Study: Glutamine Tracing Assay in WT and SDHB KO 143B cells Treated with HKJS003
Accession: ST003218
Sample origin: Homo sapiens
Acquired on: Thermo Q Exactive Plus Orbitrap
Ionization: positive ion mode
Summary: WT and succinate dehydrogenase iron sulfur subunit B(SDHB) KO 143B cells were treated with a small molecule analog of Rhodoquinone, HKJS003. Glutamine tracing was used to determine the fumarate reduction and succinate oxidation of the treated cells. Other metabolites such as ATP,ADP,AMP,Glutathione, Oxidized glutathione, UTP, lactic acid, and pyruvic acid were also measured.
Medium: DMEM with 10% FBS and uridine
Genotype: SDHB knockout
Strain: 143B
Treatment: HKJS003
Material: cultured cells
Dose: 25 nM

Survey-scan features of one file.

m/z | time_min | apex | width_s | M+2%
74.097 | 0.05 | 6.4e6 | 16 | -
74.097 | 0.37 | 6.1e6 | 9 | -
104.107 | 0.39 | 8.4e5 | 22 | -
74.097 | 0.44 | 5.6e6 | 7 | -
104.107 | 0.68 | 6.8e5 | 7 | -
104.107 | 0.81 | 1.1e6 | 12 | -
74.097 | 0.98 | 5.4e6 | 9 | -
131.163 | 1.03 | 2.2e6 | 60 | -
88.076 | 1.05 | 3.1e6 | 44 | -
74.097 | 1.20 | 5.6e6 | 18 | -
157.170 | 1.22 | 2.3e6 | 57 | -
114.067 | 1.29 | 5.4e5 | 19 | -
88.076 | 1.32 | 3.1e6 | 12 | -
88.076 | 1.51 | 2.9e6 | 10 | -
114.067 | 1.56 | 5.9e5 | 19 | -
74.097 | 1.61 | 5.5e6 | 45 | -
339.289 | 1.88 | 6.8e5 | 10 | -
663.454 | 1.98 | 6.3e5 | 10 | 12
724.528 | 1.98 | 4.7e5 | 10 | 22
766.537 | 1.98 | 4.5e5 | 10 | -
391.284 | 2.00 | 3.5e6 | 9 | 105
149.023 | 2.00 | 1.3e6 | 10 | -
436.342 | 2.00 | 1.1e6 | 12 | -
87.400 | 2.00 | 6.4e5 | 6 | -
808.585 | 2.02 | 2.9e6 | 13 | -
782.569 | 2.02 | 2.2e6 | 13 | -
810.600 | 2.02 | 1.7e6 | 14 | -
768.589 | 2.02 | 1.6e6 | 14 | -
806.569 | 2.02 | 1.4e6 | 12 | -
832.585 | 2.02 | 1.4e6 | 13 | -
834.599 | 2.02 | 1.0e6 | 13 | -
794.605 | 2.02 | 9.9e5 | 14 | -
792.590 | 2.02 | 7.6e5 | 12 | -
780.554 | 2.02 | 6.6e5 | 12 | -
836.615 | 2.02 | 5.9e5 | 13 | 27
744.554 | 2.02 | 4.9e5 | 16 | -
774.598 | 2.02 | 4.9e5 | 20 | 14
718.539 | 2.02 | 4.9e5 | 13 | -
766.574 | 2.02 | 4.7e5 | 13 | -
760.585 | 2.05 | 1.7e7 | 20 | 20
786.601 | 2.05 | 1.3e7 | 17 | 22
732.554 | 2.05 | 1.1e7 | 16 | 21
758.570 | 2.05 | 9.4e6 | 14 | -
784.585 | 2.05 | 3.9e6 | 14 | -
718.575 | 2.05 | 3.6e6 | 16 | 17
744.590 | 2.05 | 2.1e6 | 19 | -
376.259 | 2.05 | 1.6e6 | 10 | -
730.539 | 2.05 | 1.4e6 | 12 | -
536.166 | 2.05 | 1.4e6 | 16 | 30
704.523 | 2.05 | 1.4e6 | 12 | -
610.184 | 2.05 | 1.3e6 | 22 | 36
772.621 | 2.05 | 1.3e6 | 22 | -
746.569 | 2.05 | 1.2e6 | 17 | 18
770.604 | 2.05 | 1.1e6 | 16 | -
772.585 | 2.05 | 1.0e6 | 16 | -
756.554 | 2.05 | 8.5e5 | 13 | -
84.509 | 2.05 | 8.4e5 | 17 | -
796.620 | 2.05 | 7.1e5 | 17 | 26
736.568 | 2.05 | 6.4e5 | 14 | 41
81.395 | 2.05 | 5.6e5 | 13 | -
716.559 | 2.05 | 5.1e5 | 14 | -
84.285 | 2.05 | 4.7e5 | 13 | -
421.317 | 2.05 | 4.6e5 | 10 | -
746.605 | 2.07 | 4.4e6 | 22 | 16
706.538 | 2.07 | 1.5e6 | 16 | 26
354.091 | 2.07 | 1.3e6 | 10 | -
684.203 | 2.07 | 7.0e5 | 29 | -
184.073 | 2.07 | 5.7e5 | 19 | -
692.559 | 2.07 | 4.7e5 | 19 | -
678.507 | 2.07 | 4.5e5 | 14 | 26
431.095 | 2.12 | 1.3e6 | 12 | -
331.227 | 2.12 | 7.6e5 | 10 | -
701.559 | 2.15 | 6.7e5 | 14 | -
343.227 | 2.15 | 6.4e5 | 12 | -
814.632 | 2.15 | 4.8e5 | 25 | -
703.575 | 2.17 | 3.1e6 | 16 | 17
373.237 | 2.17 | 5.6e5 | 12 | -
361.237 | 2.17 | 5.6e5 | 13 | -
675.544 | 2.17 | 4.6e5 | 12 | -
331.205 | 2.19 | 1.6e6 | 9 | -
269.165 | 2.19 | 1.3e6 | 12 | -
233.154 | 2.19 | 5.3e5 | 17 | -
774.636 | 2.22 | 6.7e5 | 28 | 15
272.131 | 2.22 | 5.7e5 | 9 | -
221.154 | 2.24 | 2.3e6 | 9 | -
335.106 | 2.27 | 1.6e7 | 9 | 4
160.043 | 2.27 | 1.6e7 | 9 | 4
380.164 | 2.27 | 1.2e7 | 10 | 3
176.071 | 2.27 | 9.4e6 | 9 | -
522.356 | 2.27 | 1.9e6 | 10 | -
114.038 | 2.27 | 1.5e6 | 7 | -
357.088 | 2.27 | 1.2e6 | 9 | -
524.372 | 2.27 | 1.2e6 | 10 | 10
352.132 | 2.27 | 6.1e5 | 7 | -
510.392 | 2.27 | 5.1e5 | 10 | -
496.340 | 2.29 | 2.3e6 | 10 | 11
482.361 | 2.31 | 1.2e6 | 10 | 8
251.164 | 2.31 | 5.9e5 | 17 | -
273.091 | 2.34 | 3.6e6 | 13 | 2
309.127 | 2.36 | 1.5e6 | 9 | 4
300.290 | 2.36 | 1.3e6 | 13 | -
282.279 | 2.36 | 6.2e5 | 13 | -
218.154 | 2.36 | 4.7e5 | 12 | -
226.180 | 2.39 | 6.5e5 | 9 | -
244.191 | 2.39 | 4.6e5 | 9 | -
343.295 | 2.44 | 6.9e5 | 9 | -
104.107 | 2.51 | 5.5e5 | 23 | -
176.074 | 2.51 | 4.9e5 | 6 | -
239.149 | 2.53 | 8.5e5 | 6 | -
195.123 | 2.56 | 5.1e5 | 18 | -
171.113 | 2.58 | 1.6e6 | 158 | -
88.076 | 2.63 | 3.0e6 | 15 | -
114.092 | 2.68 | 6.7e5 | 16 | -
160.076 | 2.73 | 8.2e6 | 13 | 1
246.076 | 2.73 | 5.2e5 | 28 | -
74.097 | 2.75 | 5.2e6 | 22 | -
88.076 | 2.78 | 3.0e6 | 15 | -
74.097 | 2.87 | 5.4e6 | 6 | -
74.097 | 2.97 | 5.5e6 | 22 | -
298.097 | 3.07 | 3.2e6 | 19 | 12
136.062 | 3.12 | 6.1e5 | 35 | -
114.067 | 3.12 | 5.7e5 | 90 | -
174.055 | 3.14 | 1.0e6 | 22 | -
181.108 | 3.14 | 4.9e5 | 19 | -
104.107 | 3.17 | 6.7e5 | 7 | -
279.091 | 3.19 | 5.6e5 | 19 | -
79.022 | 3.21 | 3.3e6 | 7 | -
113.108 | 3.24 | 5.1e5 | 18 | -
74.097 | 3.29 | 5.2e6 | 26 | -
123.056 | 3.31 | 1.1e7 | 12 | -
114.067 | 3.36 | 6.1e5 | 50 | -
167.093 | 3.41 | 1.2e7 | 16 | -
88.076 | 3.46 | 3.0e6 | 16 | -
179.126 | 3.46 | 1.5e6 | 60 | -
263.096 | 3.51 | 7.2e5 | 18 | 5
178.123 | 3.56 | 1.3e7 | 66 | -
456.126 | 3.56 | 1.0e6 | 45 | 8
88.076 | 3.58 | 3.0e6 | 23 | -
246.170 | 3.58 | 7.8e5 | 25 | -
104.107 | 3.63 | 7.6e5 | 6 | -
121.040 | 3.63 | 5.7e5 | 10 | -
139.050 | 3.73 | 4.6e5 | 19 | -
121.040 | 3.75 | 5.8e5 | 15 | -
74.097 | 3.80 | 5.1e6 | 16 | -
134.060 | 3.80 | 8.4e5 | 6 | -
170.081 | 3.87 | 4.2e7 | 15 | -
152.071 | 3.87 | 5.6e6 | 15 | -
271.075 | 3.87 | 2.4e6 | 22 | 5
134.060 | 3.87 | 1.0e6 | 9 | -
124.040 | 3.87 | 9.1e5 | 20 | -
104.107 | 3.87 | 6.2e5 | 15 | -
150.113 | 3.92 | 4.6e5 | 9 | -
168.066 | 3.97 | 9.6e5 | 15 | -
88.076 | 3.99 | 2.9e6 | 19 | -
150.055 | 3.99 | 8.9e5 | 15 | -
131.163 | 4.02 | 6.1e5 | 7 | -
150.113 | 4.04 | 6.2e5 | 15 | -
232.154 | 4.11 | 5.3e6 | 23 | 23
335.106 | 4.21 | 5.1e5 | 28 | -
268.104 | 4.28 | 1.9e6 | 18 | 13
88.076 | 4.31 | 2.9e6 | 13 | -
222.116 | 4.36 | 1.8e6 | 19 | 5
136.062 | 4.36 | 5.6e5 | 22 | -
372.243 | 4.38 | 4.6e5 | 52 | -
86.097 | 4.43 | 5.1e5 | 41 | -
243.103 | 4.53 | 8.7e5 | 26 | -
220.118 | 4.57 | 6.0e7 | 23 | 1
170.081 | 4.57 | 1.9e6 | 16 | -
184.097 | 4.57 | 8.5e5 | 20 | -
152.071 | 4.57 | 5.3e5 | 14 | -
242.100 | 4.60 | 8.7e6 | 25 | -
136.062 | 4.60 | 2.7e6 | 16 | 12
202.107 | 4.60 | 2.0e6 | 23 | -
198.087 | 4.62 | 2.4e6 | 20 | -
353.116 | 4.62 | 7.8e5 | 29 | -
136.048 | 4.74 | 1.6e6 | 12 | -
227.125 | 4.74 | 9.9e5 | 10 | -
103.055 | 4.74 | 7.5e5 | 6 | -
114.067 | 4.77 | 4.7e7 | 14 | -
144.081 | 4.77 | 6.5e5 | 6 | -
115.064 | 4.77 | 5.7e5 | 14 | -
104.107 | 4.79 | 8.0e5 | 13 | -
218.139 | 4.82 | 4.2e6 | 17 | -
118.065 | 4.82 | 2.3e6 | 6 | -
83.061 | 4.82 | 5.8e5 | 30 | -
166.078 | 4.84 | 7.6e5 | 7 | -
86.061 | 4.84 | 6.3e5 | 22 | -
103.055 | 4.86 | 5.4e6 | 7 | -
120.076 | 4.86 | 6.2e5 | 9 | -
120.085 | 4.86 | 5.4e5 | 13 | -
166.086 | 4.89 | 1.3e8 | 13 | -
144.081 | 4.89 | 3.0e6 | 9 | 8
107.050 | 4.89 | 9.7e5 | 13 | -
120.081 | 4.91 | 9.6e7 | 13 | -
121.084 | 4.91 | 8.4e6 | 13 | -
234.077 | 4.91 | 3.3e6 | 19 | 5
118.065 | 4.91 | 2.9e6 | 9 | 9
149.060 | 4.91 | 1.3e6 | 13 | -
190.086 | 4.91 | 1.1e6 | 13 | -
131.049 | 4.91 | 9.0e5 | 14 | -
207.113 | 4.91 | 8.2e5 | 13 | -
167.083 | 4.91 | 7.6e5 | 13 | -
91.055 | 4.91 | 5.7e5 | 14 | -
171.113 | 4.93 | 2.3e6 | 259 | -
250.051 | 4.93 | 9.5e5 | 19 | -
74.097 | 4.96 | 5.4e6 | 6 | -
104.071 | 4.96 | 9.0e5 | 90 | -
158.118 | 4.96 | 5.5e5 | 14 | -
241.155 | 4.96 | 4.6e5 | 20 | -
104.107 | 4.98 | 1.4e6 | 4 | -
210.050 | 4.98 | 1.1e6 | 20 | -
88.076 | 5.01 | 3.5e6 | 17 | -
74.097 | 5.03 | 6.2e6 | 9 | -
141.066 | 5.03 | 6.4e5 | 19 | -
83.061 | 5.03 | 5.6e5 | 33 | -
74.097 | 5.10 | 5.8e6 | 4 | -
139.098 | 5.10 | 1.4e6 | 16 | -
86.097 | 5.22 | 2.4e6 | 6 | -
113.048 | 5.22 | 7.9e5 | 6 | -
112.051 | 5.25 | 1.4e6 | 16 | 3
86.097 | 5.30 | 1.1e7 | 6 | -
87.094 | 5.30 | 1.6e6 | 6 | -
113.048 | 5.30 | 7.1e5 | 9 | -
209.092 | 5.34 | 1.2e6 | 13 | -
228.098 | 5.37 | 7.5e5 | 16 | -
132.096 | 5.37 | 5.7e5 | 6 | -
132.106 | 5.37 | 5.4e5 | 16 | 64
176.066 | 5.39 | 6.8e5 | 30 | -
132.102 | 5.41 | 9.0e7 | 14 | -
86.097 | 5.41 | 3.1e7 | 11 | -
87.094 | 5.41 | 4.9e6 | 10 | -
173.129 | 5.41 | 8.1e5 | 14 | -
221.092 | 5.41 | 6.2e5 | 16 | -
124.087 | 5.46 | 6.1e5 | 17 | -
101.108 | 5.49 | 5.6e5 | 33 | -
168.090 | 5.53 | 3.4e6 | 16 | -
86.097 | 5.56 | 1.9e7 | 7 | -
226.108 | 5.58 | 8.9e6 | 17 | 1
248.090 | 5.58 | 5.0e6 | 17 | 1
136.064 | 5.58 | 1.7e6 | 11 | -
89.055 | 5.58 | 9.2e5 | 19 | -
190.074 | 5.58 | 7.4e5 | 16 | -
208.085 | 5.58 | 5.3e5 | 14 | -
264.064 | 5.61 | 7.0e5 | 19 | -
133.105 | 5.63 | 3.9e6 | 9 | -
104.107 | 5.63 | 8.1e5 | 17 | -
204.123 | 5.65 | 3.7e7 | 14 | 2
104.053 | 5.65 | 7.3e5 | 6 | -
87.100 | 5.68 | 2.5e6 | 9 | -
141.066 | 5.68 | 1.1e6 | 16 | -
123.056 | 5.68 | 6.1e5 | 29 | -
111.092 | 5.68 | 5.9e5 | 43 | 10
132.098 | 5.70 | 5.4e5 | 17 | -
130.087 | 5.70 | 5.2e5 | 16 | -
137.046 | 5.70 | 5.0e5 | 16 | -
291.070 | 5.70 | 4.7e5 | 16 | 26
133.099 | 5.73 | 1.6e7 | 16 | -
87.094 | 5.73 | 8.8e6 | 11 | -
133.105 | 5.73 | 5.4e6 | 10 | -
86.097 | 5.75 | 4.3e7 | 14 | 1
87.100 | 5.75 | 2.5e6 | 9 | -
118.087 | 5.80 | 9.0e7 | 16 | -
150.058 | 5.80 | 4.1e7 | 13 | 5
133.032 | 5.80 | 1.4e7 | 11 | 4
74.097 | 5.80 | 7.8e6 | 13 | -
104.053 | 5.80 | 3.8e6 | 13 | 5
151.062 | 5.80 | 2.2e6 | 14 | 6
102.055 | 5.80 | 7.0e5 | 14 | -
131.163 | 5.80 | 6.3e5 | 14 | -
133.105 | 5.82 | 3.9e6 | 7 | -
151.055 | 5.82 | 8.2e5 | 13 | -
194.022 | 5.82 | 5.8e5 | 13 | -
205.097 | 5.84 | 1.2e7 | 14 | 1
139.123 | 5.84 | 7.0e5 | 32 | -
188.071 | 5.87 | 1.3e7 | 16 | 1
119.090 | 5.87 | 5.0e6 | 14 | -
113.108 | 5.87 | 1.2e6 | 49 | -
249.061 | 5.87 | 7.9e5 | 16 | -
146.060 | 5.87 | 6.2e5 | 14 | -
227.079 | 5.87 | 5.6e5 | 11 | -
196.098 | 5.89 | 2.0e6 | 16 | 5
218.080 | 5.89 | 1.1e6 | 14 | -
72.081 | 5.89 | 4.8e5 | 32 | -
74.097 | 5.92 | 8.5e6 | 9 | -
111.092 | 5.94 | 6.4e5 | 17 | -
250.051 | 5.94 | 6.1e5 | 36 | -
146.165 | 5.97 | 5.4e5 | 49 | -
139.050 | 6.04 | 4.1e6 | 13 | -
128.954 | 6.09 | 6.9e5 | 10 | -
74.097 | 6.13 | 1.0e7 | 12 | -
112.051 | 6.16 | 9.6e5 | 15 | 2
282.120 | 6.16 | 7.0e5 | 16 | -
266.075 | 6.16 | 5.5e5 | 16 | -
123.041 | 6.18 | 4.5e5 | 48 | -
75.100 | 6.21 | 5.3e5 | 22 | -
88.076 | 6.23 | 3.4e6 | 22 | -
139.123 | 6.23 | 9.0e5 | 29 | -
72.081 | 6.23 | 6.5e5 | 20 | -
128.954 | 6.26 | 9.9e5 | 13 | -
88.076 | 6.28 | 3.4e6 | 6 | -
72.081 | 6.33 | 2.5e6 | 6 | -
113.108 | 6.33 | 1.4e6 | 28 | -
146.165 | 6.38 | 6.5e5 | 25 | -
203.139 | 6.43 | 9.4e5 | 13 | 7
104.071 | 6.45 | 1.5e6 | 23 | -
244.079 | 6.45 | 8.4e5 | 16 | -
119.084 | 6.47 | 4.1e6 | 7 | -
130.086 | 6.47 | 9.3e5 | 14 | -
72.081 | 6.50 | 2.0e7 | 7 | -
118.087 | 6.52 | 5.8e7 | 14 | -
113.108 | 6.52 | 2.0e6 | 17 | -
73.078 | 6.52 | 1.7e6 | 12 | -
162.050 | 6.52 | 1.1e6 | 16 | -
73.085 | 6.52 | 1.1e6 | 14 | -
159.113 | 6.52 | 4.8e5 | 14 | -
119.083 | 6.55 | 4.0e6 | 12 | -
72.081 | 6.57 | 2.0e7 | 7 | -
122.085 | 6.57 | 1.2e6 | 4 | -
111.092 | 6.62 | 7.3e5 | 26 | -
90.092 | 6.62 | 6.8e5 | 131 | -
306.081 | 6.62 | 6.5e5 | 14 | -
119.084 | 6.64 | 1.7e6 | 7 | -
70.066 | 6.64 | 1.6e6 | 6 | -
147.044 | 6.69 | 4.9e5 | 6 | -
88.076 | 6.71 | 3.5e6 | 7 | -
119.081 | 6.74 | 7.6e6 | 9 | -
91.055 | 6.74 | 5.6e5 | 7 | -
74.097 | 6.76 | 1.2e7 | 7 | -
74.079 | 6.76 | 4.1e6 | 9 | -
75.076 | 6.76 | 3.4e6 | 4 | -
116.071 | 6.79 | 1.2e8 | 13 | 2
121.088 | 6.79 | 5.1e7 | 13 | -
122.085 | 6.79 | 4.3e7 | 11 | -
117.068 | 6.79 | 1.3e7 | 13 | 14
120.078 | 6.79 | 7.8e6 | 13 | 4
70.066 | 6.79 | 5.4e6 | 10 | 16
120.084 | 6.79 | 2.3e6 | 13 | -
71.063 | 6.79 | 9.1e5 | 9 | -
157.097 | 6.79 | 6.6e5 | 16 | -
73.070 | 6.79 | 6.6e5 | 13 | -
74.097 | 6.81 | 1.4e7 | 7 | -
119.081 | 6.81 | 9.3e6 | 9 | -
75.076 | 6.81 | 4.3e6 | 7 | -
74.079 | 6.83 | 4.7e6 | 6 | -
132.102 | 6.83 | 1.5e6 | 10 | -
189.123 | 6.83 | 6.4e5 | 13 | -
182.081 | 6.86 | 3.2e7 | 14 | -
136.076 | 6.86 | 7.9e6 | 16 | -
165.055 | 6.86 | 7.7e6 | 14 | -
170.093 | 6.86 | 5.8e6 | 16 | -
88.076 | 6.86 | 3.6e6 | 20 | -
147.044 | 6.86 | 1.6e6 | 14 | -
119.049 | 6.86 | 1.6e6 | 14 | 4
139.123 | 6.86 | 1.3e6 | 36 | -
250.051 | 6.86 | 1.3e6 | 24 | 9
91.055 | 6.86 | 1.1e6 | 11 | -
116.067 | 6.86 | 8.5e5 | 13 | -
137.079 | 6.86 | 6.6e5 | 16 | -
204.063 | 6.86 | 5.8e5 | 11 | -
95.050 | 6.86 | 5.2e5 | 16 | -
119.081 | 6.88 | 6.7e6 | 6 | -
123.044 | 6.88 | 2.9e6 | 16 | -
234.077 | 6.88 | 2.7e6 | 40 | 5
226.045 | 6.88 | 2.2e6 | 19 | -
132.102 | 6.90 | 1.6e6 | 14 | -
111.092 | 6.93 | 7.8e5 | 22 | -
104.107 | 6.93 | 7.3e5 | 6 | -
123.041 | 6.93 | 5.0e5 | 27 | -
122.081 | 6.98 | 7.5e5 | 12 | -
75.100 | 6.98 | 6.8e5 | 46 | -
128.071 | 7.00 | 2.0e6 | 14 | -
104.107 | 7.03 | 9.7e5 | 6 | -
90.092 | 7.03 | 8.0e5 | 88 | -
115.123 | 7.03 | 4.8e5 | 72 | -
74.097 | 7.07 | 1.5e7 | 12 | -
113.108 | 7.07 | 1.9e6 | 27 | -
163.116 | 7.07 | 1.1e6 | 6 | -
146.165 | 7.07 | 9.3e5 | 46 | -
146.118 | 7.10 | 1.4e6 | 4 | -
128.954 | 7.10 | 9.7e5 | 9 | -
132.102 | 7.17 | 1.3e6 | 26 | -
162.113 | 7.19 | 3.2e7 | 13 | 1
158.154 | 7.19 | 1.9e6 | 558 | -
173.092 | 7.22 | 6.6e5 | 13 | -
146.118 | 7.24 | 7.6e6 | 13 | -
160.133 | 7.24 | 1.0e6 | 13 | 5
144.102 | 7.27 | 7.2e5 | 14 | 8
203.053 | 7.27 | 5.9e5 | 16 | -
74.097 | 7.29 | 1.5e7 | 17 | -
113.108 | 7.29 | 1.8e6 | 23 | -
175.108 | 7.29 | 1.5e6 | 12 | -
188.035 | 7.29 | 1.2e6 | 10 | 5
210.017 | 7.29 | 4.7e5 | 10 | -
166.053 | 7.32 | 4.9e6 | 12 | 5
149.027 | 7.32 | 5.4e5 | 12 | -
83.061 | 7.32 | 4.8e5 | 51 | -
88.076 | 7.41 | 3.1e6 | 9 | -
269.040 | 7.41 | 8.5e5 | 10 | -
247.058 | 7.44 | 2.8e6 | 10 | -
168.077 | 7.44 | 7.5e5 | 10 | -
